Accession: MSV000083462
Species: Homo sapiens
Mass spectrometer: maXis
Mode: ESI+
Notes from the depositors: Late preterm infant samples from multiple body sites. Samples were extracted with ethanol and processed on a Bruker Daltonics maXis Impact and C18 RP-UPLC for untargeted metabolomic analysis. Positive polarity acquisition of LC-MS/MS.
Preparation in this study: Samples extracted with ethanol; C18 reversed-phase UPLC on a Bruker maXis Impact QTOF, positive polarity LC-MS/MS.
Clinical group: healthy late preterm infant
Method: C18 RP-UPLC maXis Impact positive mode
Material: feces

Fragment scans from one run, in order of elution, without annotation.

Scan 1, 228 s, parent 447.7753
(89.061, 401)
(105.034, 109)
(133.088, 505)
(149.063, 437)
(166.094, 146)
(177.115, 177)
(233.081, 999)
(234.087, 846)
(235.088, 729)
(235.140, 147)
(239.131, 133)
(267.060, 104)
(277.097, 117)
(370.093, 172)

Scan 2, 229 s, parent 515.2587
(107.087, 109)
(127.041, 278)
(133.104, 999)
(135.082, 171)
(137.099, 927)
(149.135, 234)
(151.042, 202)
(191.147, 989)
(192.149, 191)
(209.156, 120)
(233.083, 104)
(303.127, 107)
(305.142, 389)
(307.155, 118)

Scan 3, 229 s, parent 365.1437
(105.035, 121)
(149.062, 97)
(167.072, 187)
(197.019, 100)
(215.028, 211)
(251.131, 999)
(265.148, 94)
(285.070, 189)
(293.141, 160)
(309.173, 131)
(349.208, 304)
(363.183, 261)
(363.225, 90)
(365.146, 490)

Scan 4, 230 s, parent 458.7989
(89.062, 312)
(124.084, 79)
(133.089, 373)
(177.116, 165)
(215.025, 42)
(233.084, 483)
(234.085, 61)
(247.134, 51)
(249.115, 48)
(249.150, 107)
(251.167, 999)
(252.168, 81)
(456.260, 49)
(457.251, 46)

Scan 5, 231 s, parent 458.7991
(80.057, 64)
(89.063, 292)
(133.090, 292)
(149.062, 84)
(151.042, 79)
(177.115, 146)
(233.083, 999)
(234.088, 142)
(247.064, 66)
(249.151, 281)
(251.167, 590)
(252.171, 70)
(263.082, 82)
(285.072, 72)

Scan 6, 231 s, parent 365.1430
(149.064, 149)
(167.073, 110)
(179.004, 426)
(197.016, 639)
(215.026, 881)
(233.120, 194)
(247.093, 116)
(251.130, 999)
(267.059, 237)
(285.068, 270)
(309.173, 114)
(349.206, 336)
(363.188, 107)
(365.142, 693)

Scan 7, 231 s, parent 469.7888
(73.031, 325)
(80.057, 215)
(89.063, 952)
(102.070, 456)
(124.084, 233)
(133.088, 999)
(149.063, 197)
(177.118, 234)
(215.026, 334)
(233.083, 290)
(234.084, 191)
(263.130, 213)
(467.264, 575)
(468.278, 325)

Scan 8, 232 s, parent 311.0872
(92.052, 210)
(108.047, 365)
(127.053, 36)
(141.056, 34)
(154.064, 108)
(155.072, 77)
(156.015, 390)
(156.080, 999)
(157.083, 63)
(173.062, 73)
(218.027, 75)
(230.084, 45)
(245.108, 117)
(311.087, 177)

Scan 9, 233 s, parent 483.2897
(80.057, 112)
(87.047, 145)
(89.062, 742)
(102.070, 182)
(124.085, 262)
(133.089, 999)
(144.080, 159)
(155.104, 123)
(177.116, 400)
(215.027, 164)
(267.061, 138)
(285.069, 131)
(365.137, 132)
(481.252, 128)

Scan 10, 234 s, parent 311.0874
(92.052, 213)
(108.047, 376)
(127.053, 36)
(141.056, 41)
(154.064, 116)
(155.072, 69)
(156.015, 384)
(156.080, 999)
(157.083, 65)
(173.062, 72)
(218.027, 70)
(230.085, 49)
(245.108, 112)
(311.087, 161)

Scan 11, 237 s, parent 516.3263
(89.062, 739)
(102.071, 448)
(109.104, 375)
(124.085, 436)
(127.042, 275)
(133.090, 954)
(135.120, 808)
(137.098, 198)
(151.152, 210)
(175.153, 434)
(177.115, 376)
(193.163, 999)
(211.173, 871)
(305.142, 922)

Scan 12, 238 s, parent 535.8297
(89.063, 702)
(102.070, 94)
(124.084, 86)
(133.089, 999)
(144.080, 201)
(166.093, 217)
(177.116, 636)
(181.054, 93)
(221.142, 188)
(233.082, 64)
(277.103, 73)
(303.095, 92)
(323.158, 67)
(325.132, 91)

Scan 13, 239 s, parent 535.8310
(73.031, 98)
(80.057, 98)
(89.063, 674)
(102.071, 132)
(124.086, 131)
(133.089, 999)
(146.098, 109)
(177.115, 320)
(221.122, 82)
(233.084, 139)
(325.132, 208)
(326.135, 102)
(337.109, 128)
(534.282, 93)

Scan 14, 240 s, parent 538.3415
(73.032, 154)
(80.057, 247)
(87.047, 147)
(89.063, 964)
(102.071, 267)
(124.084, 257)
(133.090, 999)
(177.118, 335)
(230.075, 133)
(251.166, 116)
(285.070, 180)
(325.134, 111)
(535.300, 202)
(536.307, 113)

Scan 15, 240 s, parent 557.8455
(89.062, 526)
(102.069, 134)
(131.073, 106)
(133.089, 999)
(134.093, 105)
(144.081, 326)
(149.065, 101)
(166.094, 256)
(177.116, 502)
(188.108, 135)
(221.141, 147)
(259.093, 145)
(277.105, 215)
(349.205, 98)

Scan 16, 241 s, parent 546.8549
(89.062, 103)
(124.083, 23)
(133.090, 189)
(144.080, 28)
(155.100, 24)
(163.043, 44)
(177.117, 65)
(181.053, 27)
(221.144, 21)
(233.084, 175)
(233.120, 25)
(337.113, 999)
(338.115, 167)
(545.304, 30)

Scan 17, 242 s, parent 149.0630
(77.041, 251)
(78.044, 22)
(95.052, 342)
(96.056, 36)
(103.059, 35)
(105.037, 999)
(106.041, 70)
(149.064, 138)

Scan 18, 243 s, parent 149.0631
(77.042, 234)
(78.043, 22)
(91.059, 26)
(95.052, 351)
(96.056, 23)
(103.056, 44)
(105.038, 999)
(106.040, 84)
(149.064, 151)

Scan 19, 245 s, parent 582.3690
(80.057, 177)
(87.046, 176)
(89.062, 769)
(102.071, 299)
(111.076, 129)
(124.085, 567)
(133.089, 999)
(155.103, 137)
(177.115, 440)
(267.163, 632)
(268.162, 140)
(337.112, 354)
(579.330, 244)
(579.369, 183)

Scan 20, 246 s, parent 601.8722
(80.057, 131)
(87.047, 163)
(89.063, 966)
(124.084, 235)
(133.089, 999)
(144.081, 289)
(146.099, 138)
(155.103, 125)
(166.094, 165)
(177.116, 606)
(188.107, 129)
(289.111, 188)
(291.163, 111)
(337.112, 216)

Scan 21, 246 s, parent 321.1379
(107.051, 158)
(109.104, 131)
(123.082, 300)
(192.106, 129)
(233.079, 184)
(249.154, 160)
(291.158, 161)
(303.215, 147)
(305.175, 265)
(306.214, 131)
(319.123, 161)
(319.158, 168)
(319.209, 147)
(321.138, 999)

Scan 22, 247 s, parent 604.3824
(73.032, 115)
(80.058, 80)
(89.062, 564)
(102.070, 198)
(124.083, 170)
(133.089, 999)
(146.098, 96)
(155.103, 155)
(177.116, 246)
(221.140, 70)
(289.147, 87)
(291.162, 73)
(337.111, 128)
(601.341, 100)

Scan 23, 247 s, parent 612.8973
(80.058, 98)
(87.047, 100)
(89.062, 554)
(102.070, 158)
(107.052, 96)
(124.084, 107)
(133.089, 999)
(144.081, 165)
(155.103, 129)
(177.116, 531)
(221.142, 114)
(283.177, 196)
(337.111, 97)
(611.346, 241)

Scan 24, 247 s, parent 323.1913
(99.047, 34)
(123.086, 47)
(125.100, 51)
(135.084, 45)
(149.063, 62)
(153.095, 42)
(215.027, 39)
(249.150, 114)
(305.180, 60)
(306.212, 65)
(307.209, 37)
(321.142, 112)
(321.174, 187)
(323.191, 999)

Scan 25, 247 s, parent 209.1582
(77.042, 65)
(79.058, 12)
(91.054, 12)
(95.052, 110)
(105.037, 999)
(105.074, 24)
(106.042, 16)
(121.105, 11)
(133.103, 11)
(149.064, 448)
(149.101, 15)
(150.067, 20)

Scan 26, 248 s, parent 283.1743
(105.037, 180)
(107.052, 856)
(152.133, 151)
(197.017, 122)
(197.066, 172)
(210.075, 146)
(211.081, 822)
(212.083, 102)
(215.028, 261)
(225.098, 180)
(235.223, 145)
(263.219, 999)
(264.222, 219)
(281.230, 795)

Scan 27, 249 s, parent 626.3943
(89.063, 51)
(107.051, 50)
(133.069, 48)
(133.090, 82)
(177.116, 35)
(253.095, 34)
(277.129, 159)
(295.141, 69)
(540.021, 31)
(541.022, 83)
(559.032, 34)
(622.048, 35)
(623.048, 999)
(624.050, 250)

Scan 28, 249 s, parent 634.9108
(87.047, 144)
(89.063, 816)
(107.054, 111)
(124.084, 219)
(133.090, 999)
(144.079, 181)
(155.103, 253)
(166.094, 205)
(177.116, 686)
(221.145, 147)
(319.153, 129)
(323.188, 213)
(337.114, 166)
(633.351, 317)

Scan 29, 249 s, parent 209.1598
(77.042, 67)
(79.056, 36)
(81.073, 22)
(86.099, 40)
(91.056, 23)
(93.072, 41)
(94.068, 67)
(95.052, 102)
(105.036, 999)
(106.039, 42)
(107.051, 29)
(149.063, 467)
(150.132, 141)
(167.160, 29)

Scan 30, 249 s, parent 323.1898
(79.058, 47)
(105.074, 48)
(107.053, 71)
(112.079, 124)
(119.091, 57)
(125.099, 49)
(131.089, 47)
(135.083, 80)
(239.112, 126)
(249.154, 133)
(306.215, 123)
(321.137, 64)
(321.175, 79)
(323.191, 999)

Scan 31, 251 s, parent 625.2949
(253.091, 17)
(277.129, 70)
(295.140, 34)
(393.980, 25)
(413.986, 18)
(415.982, 16)
(455.999, 25)
(476.005, 29)
(478.000, 50)
(540.019, 112)
(541.023, 20)
(558.030, 45)
(622.044, 999)
(623.047, 251)

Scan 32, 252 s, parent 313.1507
(105.036, 418)
(107.052, 152)
(133.068, 88)
(149.063, 999)
(150.066, 62)
(211.080, 542)
(212.083, 67)
(231.121, 68)
(237.096, 213)
(249.096, 98)
(253.091, 73)
(259.117, 93)
(262.106, 65)
(277.129, 97)

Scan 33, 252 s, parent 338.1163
(101.062, 324)
(107.053, 789)
(123.084, 340)
(125.097, 518)
(131.089, 417)
(149.060, 963)
(163.123, 352)
(188.078, 307)
(193.095, 336)
(215.029, 534)
(285.072, 328)
(320.234, 388)
(336.197, 999)
(338.116, 987)

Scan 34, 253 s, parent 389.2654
(119.088, 26)
(133.104, 36)
(145.104, 28)
(157.106, 47)
(169.106, 30)
(171.121, 39)
(183.120, 36)
(197.135, 38)
(211.152, 49)
(225.168, 30)
(335.247, 39)
(353.255, 121)
(371.266, 84)
(389.260, 999)

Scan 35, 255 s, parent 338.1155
(105.036, 278)
(105.070, 168)
(107.050, 192)
(107.088, 133)
(149.062, 165)
(163.080, 123)
(197.018, 146)
(289.106, 225)
(318.253, 160)
(319.243, 187)
(335.192, 322)
(336.194, 999)
(336.258, 147)
(338.116, 595)

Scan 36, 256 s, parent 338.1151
(97.066, 174)
(125.099, 184)
(135.083, 284)
(149.061, 188)
(149.101, 241)
(191.069, 231)
(215.028, 219)
(271.090, 227)
(285.069, 217)
(289.099, 202)
(335.193, 355)
(336.194, 999)
(336.262, 363)
(338.116, 675)

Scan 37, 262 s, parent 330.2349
(105.036, 260)
(121.066, 23)
(125.062, 75)
(127.114, 42)
(133.106, 20)
(149.063, 999)
(149.100, 32)
(150.066, 47)
(181.126, 21)
(191.111, 45)
(209.120, 143)
(210.124, 43)
(277.187, 24)
(295.200, 23)

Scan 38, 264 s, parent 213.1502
(77.041, 98)
(93.073, 56)
(95.051, 139)
(95.088, 49)
(97.069, 34)
(99.048, 34)
(105.036, 999)
(105.072, 77)
(106.039, 83)
(107.089, 122)
(133.103, 69)
(135.119, 106)
(149.062, 472)
(150.066, 39)

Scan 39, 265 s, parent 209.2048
(77.042, 81)
(95.052, 68)
(99.046, 45)
(105.037, 999)
(105.072, 57)
(107.088, 68)
(109.077, 38)
(133.103, 49)
(135.120, 49)
(139.126, 35)
(149.063, 546)
(152.134, 322)
(165.143, 38)
(209.205, 451)

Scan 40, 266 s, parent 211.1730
(77.041, 86)
(91.057, 71)
(95.052, 118)
(105.036, 999)
(105.074, 35)
(106.040, 102)
(107.088, 82)
(119.088, 42)
(133.104, 78)
(135.120, 78)
(149.062, 511)
(150.067, 41)
(152.133, 107)
(209.206, 161)

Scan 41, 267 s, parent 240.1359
(77.041, 34)
(95.051, 56)
(105.036, 999)
(106.039, 101)
(163.078, 239)
(164.081, 26)

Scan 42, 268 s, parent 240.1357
(77.041, 31)
(95.051, 51)
(105.036, 999)
(106.039, 100)
(163.078, 235)
(164.083, 31)

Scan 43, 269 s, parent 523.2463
(127.041, 33)
(137.065, 16)
(153.058, 16)
(169.052, 53)
(243.065, 16)
(261.113, 23)
(331.072, 20)
(425.277, 999)
(426.280, 310)
(427.283, 41)
(443.287, 282)
(444.291, 97)
(521.319, 51)
(523.246, 325)

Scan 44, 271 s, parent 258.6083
(77.041, 39)
(95.052, 59)
(105.036, 999)
(106.039, 97)
(160.994, 106)
(163.078, 381)
(164.082, 44)
(179.005, 209)
(197.015, 346)
(198.020, 35)
(211.031, 40)
(215.027, 528)
(216.030, 54)
(233.037, 34)

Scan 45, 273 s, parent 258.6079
(77.041, 43)
(95.052, 57)
(105.036, 999)
(106.039, 93)
(160.995, 119)
(163.078, 346)
(164.082, 48)
(179.005, 261)
(197.015, 480)
(198.020, 39)
(211.030, 45)
(215.027, 676)
(216.030, 49)
(233.038, 40)

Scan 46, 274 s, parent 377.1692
(105.036, 301)
(160.994, 50)
(163.078, 44)
(179.005, 114)
(191.063, 48)
(197.016, 206)
(209.072, 68)
(215.027, 349)
(216.031, 35)
(255.058, 30)
(258.107, 999)
(259.110, 39)
(295.091, 162)
(313.101, 232)

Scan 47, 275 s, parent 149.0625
(77.041, 258)
(95.052, 303)
(105.036, 999)
(106.042, 85)
(149.062, 154)

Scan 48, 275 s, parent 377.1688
(105.036, 330)
(160.995, 67)
(179.005, 220)
(191.063, 76)
(197.015, 311)
(197.088, 83)
(206.090, 67)
(209.072, 126)
(215.026, 503)
(216.030, 48)
(258.106, 999)
(259.110, 63)
(295.091, 227)
(313.102, 247)

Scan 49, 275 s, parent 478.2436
(105.036, 186)
(106.039, 15)
(117.093, 24)
(163.078, 999)
(164.082, 129)
(239.131, 190)
(240.135, 30)
(261.114, 21)
(297.128, 23)
(299.147, 22)
(364.186, 16)
(391.195, 17)
(434.249, 23)
(478.243, 275)

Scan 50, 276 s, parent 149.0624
(77.041, 245)
(91.056, 66)
(95.051, 272)
(96.055, 48)
(105.037, 999)
(106.041, 112)
(149.062, 138)

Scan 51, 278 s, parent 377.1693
(105.036, 225)
(145.073, 86)
(160.994, 102)
(179.005, 235)
(191.062, 108)
(197.016, 440)
(197.087, 213)
(206.092, 126)
(209.072, 120)
(215.026, 673)
(258.106, 999)
(277.080, 102)
(295.091, 519)
(313.102, 283)

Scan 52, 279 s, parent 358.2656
(81.072, 354)
(85.032, 92)
(95.088, 875)
(96.091, 63)
(105.036, 102)
(137.135, 999)
(138.139, 112)
(144.104, 173)
(145.052, 58)
(155.146, 580)
(156.149, 65)
(163.078, 103)
(299.189, 96)
(358.265, 875)

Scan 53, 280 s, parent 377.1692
(105.036, 296)
(160.994, 102)
(163.078, 121)
(179.005, 203)
(191.062, 96)
(197.015, 431)
(197.086, 249)
(206.092, 131)
(209.072, 102)
(215.026, 680)
(258.106, 999)
(277.079, 86)
(295.091, 487)
(313.101, 312)

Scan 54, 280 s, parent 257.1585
(85.030, 139)
(95.051, 48)
(105.036, 999)
(105.071, 69)
(106.039, 87)
(119.087, 52)
(144.105, 60)
(160.995, 73)
(162.114, 77)
(163.078, 446)
(164.082, 71)
(179.005, 222)
(197.016, 396)
(215.026, 548)

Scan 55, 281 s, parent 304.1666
(105.036, 265)
(160.994, 124)
(179.004, 333)
(191.062, 104)
(197.015, 637)
(209.071, 95)
(215.026, 999)
(229.077, 245)
(231.094, 137)
(247.088, 443)
(269.109, 379)
(271.125, 118)
(287.124, 471)
(295.089, 99)

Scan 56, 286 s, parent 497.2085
(117.071, 20)
(133.104, 12)
(175.114, 29)
(259.097, 203)
(260.102, 32)
(261.113, 999)
(262.117, 107)
(317.141, 20)
(377.161, 35)
(437.184, 55)
(438.188, 16)
(495.291, 10)
(497.207, 54)

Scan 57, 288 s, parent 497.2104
(117.071, 27)
(133.104, 15)
(175.113, 24)
(259.098, 944)
(260.101, 125)
(261.113, 999)
(262.116, 129)
(317.137, 25)
(377.164, 49)
(378.165, 16)
(437.185, 59)
(438.189, 13)
(495.304, 11)
(497.206, 76)

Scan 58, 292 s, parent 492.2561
(131.087, 65)
(133.103, 131)
(175.114, 151)
(235.135, 153)
(259.096, 212)
(261.115, 104)
(297.128, 63)
(335.189, 70)
(377.165, 65)
(437.185, 92)
(448.265, 157)
(449.269, 77)
(490.322, 79)
(492.257, 999)

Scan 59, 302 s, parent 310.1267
(71.015, 162)
(86.991, 32)
(100.022, 106)
(109.066, 13)
(116.018, 319)
(117.021, 22)
(118.034, 199)
(151.113, 19)
(166.958, 999)
(167.959, 27)
(168.954, 34)
(179.989, 17)
(184.968, 83)
(205.126, 19)

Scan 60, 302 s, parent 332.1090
(95.085, 19)
(105.034, 202)
(109.103, 15)
(140.014, 145)
(149.061, 999)
(150.065, 81)
(151.111, 14)
(157.125, 32)
(173.118, 18)
(177.031, 129)
(197.015, 14)
(211.135, 13)
(294.216, 16)
(332.109, 25)

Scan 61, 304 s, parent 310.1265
(71.016, 143)
(81.072, 27)
(100.023, 144)
(105.035, 28)
(107.050, 28)
(116.017, 283)
(118.033, 182)
(137.097, 28)
(165.092, 35)
(166.958, 999)
(167.960, 40)
(168.956, 28)
(184.967, 82)
(293.212, 40)

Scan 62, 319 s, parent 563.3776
(105.072, 33)
(166.040, 11)
(171.102, 11)
(175.045, 14)
(226.066, 14)
(227.128, 27)
(250.073, 11)
(261.114, 11)
(286.098, 24)
(337.107, 20)
(346.127, 13)
(447.279, 14)
(561.345, 59)
(563.379, 999)

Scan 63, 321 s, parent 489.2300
(83.052, 30)
(93.072, 35)
(105.071, 999)
(106.074, 82)
(119.050, 155)
(121.064, 82)
(129.055, 42)
(145.101, 39)
(163.114, 31)
(249.111, 113)
(261.108, 41)
(277.179, 43)
(487.269, 30)
(487.306, 42)

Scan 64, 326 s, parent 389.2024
(95.086, 243)
(105.071, 999)
(109.102, 328)
(140.005, 432)
(154.003, 346)
(163.008, 322)
(182.034, 194)
(183.175, 227)
(219.054, 237)
(237.065, 321)
(265.060, 286)
(321.123, 265)
(386.291, 377)
(387.294, 354)

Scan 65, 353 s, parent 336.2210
(89.025, 149)
(93.069, 138)
(105.033, 210)
(121.101, 179)
(135.116, 127)
(149.057, 193)
(154.121, 120)
(177.125, 107)
(197.012, 141)
(215.021, 117)
(276.230, 147)
(277.220, 120)
(294.239, 578)
(336.220, 999)

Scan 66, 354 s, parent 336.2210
(89.023, 423)
(105.033, 592)
(110.976, 197)
(145.080, 231)
(145.100, 187)
(149.058, 271)
(150.062, 197)
(151.065, 210)
(197.012, 469)
(215.018, 500)
(217.074, 351)
(247.083, 294)
(294.243, 520)
(336.219, 999)

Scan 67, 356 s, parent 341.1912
(81.069, 44)
(105.034, 999)
(106.038, 41)
(109.102, 45)
(133.063, 39)
(161.057, 48)
(163.074, 961)
(164.077, 87)
(190.953, 43)
(247.085, 43)
(269.132, 109)
(285.095, 40)
(285.127, 156)
(341.191, 748)

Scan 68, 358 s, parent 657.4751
(117.090, 338)
(165.089, 186)
(175.132, 320)
(227.126, 304)
(247.084, 188)
(287.115, 152)
(341.190, 184)
(351.185, 199)
(357.278, 424)
(369.194, 999)
(370.199, 155)
(387.202, 286)
(469.242, 252)
(617.336, 170)

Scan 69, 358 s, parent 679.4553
(335.219, 44)
(337.104, 147)
(338.108, 30)
(363.118, 23)
(365.134, 387)
(365.186, 29)
(365.231, 25)
(366.135, 80)
(367.155, 13)
(367.205, 40)
(415.278, 20)
(501.350, 12)
(677.440, 43)
(679.458, 999)

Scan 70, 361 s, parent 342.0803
(95.048, 65)
(105.034, 999)
(106.036, 88)
(149.058, 743)
(150.062, 82)
(150.983, 199)
(163.075, 116)
(168.994, 83)
(176.997, 52)
(194.974, 59)
(195.009, 112)
(212.983, 197)
(238.998, 189)
(283.024, 252)

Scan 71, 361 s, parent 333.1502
(105.033, 285)
(106.037, 25)
(149.059, 999)
(150.062, 107)
(179.000, 15)
(197.010, 28)
(215.021, 45)

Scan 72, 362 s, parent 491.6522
(105.033, 377)
(149.059, 584)
(150.062, 62)
(179.000, 36)
(197.011, 65)
(215.021, 98)
(267.052, 56)
(285.062, 79)
(334.094, 999)
(335.097, 127)
(371.077, 116)
(389.088, 89)
(475.104, 268)
(476.106, 74)

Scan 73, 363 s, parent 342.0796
(95.049, 54)
(105.033, 999)
(106.039, 48)
(149.059, 574)
(150.061, 49)
(150.982, 151)
(163.074, 144)
(168.993, 86)
(195.008, 99)
(212.983, 152)
(230.995, 52)
(238.998, 179)
(265.010, 39)
(283.024, 165)

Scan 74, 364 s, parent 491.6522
(105.033, 433)
(149.058, 658)
(150.062, 68)
(179.000, 43)
(197.010, 76)
(215.020, 114)
(267.051, 68)
(285.061, 91)
(334.094, 999)
(335.097, 123)
(371.077, 131)
(389.088, 95)
(475.103, 294)
(476.106, 86)

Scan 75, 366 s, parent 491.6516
(105.033, 419)
(106.036, 37)
(149.058, 616)
(150.062, 64)
(197.010, 64)
(215.021, 107)
(267.051, 63)
(285.062, 88)
(334.093, 999)
(335.096, 112)
(371.077, 121)
(389.088, 95)
(475.103, 273)
(476.106, 75)

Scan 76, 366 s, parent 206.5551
(77.039, 208)
(95.048, 162)
(105.034, 999)
(106.036, 124)
(117.000, 70)
(150.981, 143)
(160.990, 274)
(165.992, 70)
(179.000, 479)
(197.011, 872)
(198.012, 85)

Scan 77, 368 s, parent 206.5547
(77.040, 119)
(95.048, 197)
(105.002, 72)
(105.033, 999)
(106.037, 99)
(117.003, 72)
(150.985, 96)
(160.991, 320)
(179.000, 446)
(197.010, 889)
(198.012, 102)

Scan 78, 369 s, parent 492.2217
(105.033, 397)
(149.058, 607)
(150.061, 65)
(197.010, 69)
(215.021, 105)
(267.051, 64)
(285.062, 90)
(334.093, 999)
(335.097, 90)
(345.059, 47)
(371.077, 135)
(389.086, 86)
(475.102, 287)
(476.106, 82)

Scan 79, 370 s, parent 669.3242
(149.058, 80)
(337.100, 227)
(338.103, 84)
(353.074, 170)
(355.214, 138)
(369.192, 83)
(371.207, 399)
(372.212, 87)
(373.222, 999)
(374.226, 243)
(389.218, 86)
(391.233, 393)
(392.238, 90)
(669.326, 235)

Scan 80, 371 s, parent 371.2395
(81.070, 85)
(85.029, 55)
(97.098, 87)
(105.033, 253)
(107.086, 56)
(125.094, 147)
(127.110, 76)
(137.093, 52)
(145.099, 52)
(149.058, 999)
(171.099, 63)
(215.019, 62)
(245.065, 48)
(263.077, 59)

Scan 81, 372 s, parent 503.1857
(99.043, 25)
(105.032, 140)
(149.058, 999)
(150.061, 102)
(193.084, 42)
(282.079, 33)
(334.096, 10)
(337.124, 16)
(501.328, 13)

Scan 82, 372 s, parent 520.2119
(99.044, 31)
(105.033, 158)
(149.058, 999)
(150.061, 115)
(184.071, 176)
(193.084, 70)
(285.058, 19)
(334.092, 109)
(337.122, 43)
(353.171, 33)
(373.224, 20)
(475.099, 28)
(493.105, 20)
(517.375, 30)

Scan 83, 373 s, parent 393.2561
(107.085, 96)
(187.139, 54)
(215.022, 57)
(353.201, 71)
(355.217, 75)
(373.221, 158)
(391.209, 62)
(391.236, 84)
(393.255, 999)

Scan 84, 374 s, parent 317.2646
(81.069, 12)
(95.048, 11)
(95.085, 17)
(105.033, 395)
(106.036, 30)
(109.100, 11)
(149.058, 999)
(150.061, 101)
(151.063, 11)

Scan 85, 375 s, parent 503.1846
(99.043, 44)
(105.033, 178)
(149.058, 999)
(150.061, 116)
(163.072, 43)
(193.085, 40)
(215.021, 17)
(267.051, 17)
(282.078, 79)
(285.058, 15)
(337.125, 20)
(348.106, 14)
(373.221, 17)
(501.340, 46)

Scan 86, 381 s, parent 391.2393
(105.033, 54)
(119.046, 43)
(149.057, 82)
(163.074, 100)
(215.018, 40)
(285.058, 36)
(391.241, 999)

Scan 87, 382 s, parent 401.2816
(105.031, 7)
(149.058, 19)
(197.009, 10)
(215.019, 9)
(271.065, 5)
(289.080, 9)
(345.139, 47)
(399.306, 7)
(401.282, 999)

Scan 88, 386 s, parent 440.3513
(89.059, 999)
(105.031, 606)
(121.100, 322)
(133.083, 788)
(149.055, 405)
(152.995, 294)
(153.090, 281)
(177.108, 463)
(180.987, 491)
(215.021, 476)
(283.172, 319)
(285.057, 434)
(423.319, 306)
(438.229, 284)

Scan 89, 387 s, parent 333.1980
(77.039, 10)
(89.059, 13)
(95.047, 14)
(105.032, 287)
(106.036, 17)
(149.019, 12)
(149.057, 999)
(150.061, 101)
(197.010, 42)
(215.019, 42)
(331.185, 30)
(333.197, 41)

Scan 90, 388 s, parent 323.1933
(109.003, 125)
(136.997, 999)
(138.000, 27)
(139.001, 12)
(155.008, 136)
(211.070, 35)

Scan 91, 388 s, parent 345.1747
(77.040, 33)
(93.069, 21)
(105.032, 626)
(106.035, 36)
(149.057, 32)
(163.073, 416)
(164.076, 42)
(215.020, 41)
(215.041, 93)
(233.051, 127)
(289.113, 479)
(290.124, 45)
(345.175, 999)
